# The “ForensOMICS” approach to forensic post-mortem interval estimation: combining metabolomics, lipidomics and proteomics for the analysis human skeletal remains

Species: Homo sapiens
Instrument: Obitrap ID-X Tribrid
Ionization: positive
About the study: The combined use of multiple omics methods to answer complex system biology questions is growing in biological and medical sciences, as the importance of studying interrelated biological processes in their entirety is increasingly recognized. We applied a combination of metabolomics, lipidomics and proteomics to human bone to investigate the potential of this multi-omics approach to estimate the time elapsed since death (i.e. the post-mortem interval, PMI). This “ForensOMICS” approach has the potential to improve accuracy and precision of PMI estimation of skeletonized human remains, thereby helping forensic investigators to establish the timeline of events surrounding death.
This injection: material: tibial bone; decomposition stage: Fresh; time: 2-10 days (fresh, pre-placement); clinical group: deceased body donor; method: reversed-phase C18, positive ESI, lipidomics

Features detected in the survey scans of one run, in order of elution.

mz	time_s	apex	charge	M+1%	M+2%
371.164	118	3.4e5	-	-	-
546.375	118	3.2e5	2	57	-
529.835	119	7.9e5	-	-	-
434.349	119	4.3e5	-	-	-
718.445	119	4.1e5	-	-	-
519.044	119	3.8e5	-	-	-
1084.658	121	1.6e6	1	58	23
478.323	121	1.5e6	1	43	-
529.333	121	1.0e6	1	23	-
388.286	121	3.0e5	-	-	-
404.281	121	2.7e5	-	-	-
353.270	121	8.8e5	1	14	-
683.001	121	3.7e5	-	-	-
607.765	121	3.5e5	-	-	-
558.420	121	3.4e5	-	-	-
534.389	121	3.2e5	-	-	-
380.281	121	2.8e5	-	-	-
550.420	121	2.8e5	-	-	-
418.354	122	1.6e6	1	28	-
667.982	122	1.5e6	-	-	-
616.461	122	1.0e6	-	-	-
416.339	122	8.6e5	1	22	-
382.297	122	7.5e5	1	21	-
356.281	122	6.5e5	-	-	-
510.438	122	6.3e5	-	-	-
414.323	122	5.5e5	1	25	-
480.336	122	4.9e5	2	73	-
393.263	122	4.8e5	-	-	-
406.297	122	4.6e5	-	-	-
408.313	122	4.4e5	-	-	-
395.278	122	4.2e5	-	-	-
458.323	122	4.1e5	-	-	-
482.370	122	3.8e5	-	-	-
656.417	122	3.4e5	-	-	-
369.265	122	3.3e5	-	-	-
880.618	122	3.3e5	-	-	-
524.362	122	3.1e5	-	-	-
986.663	122	3.0e5	1	64	-
554.427	122	2.8e5	-	-	-
584.360	122	1.5e6	1	37	10
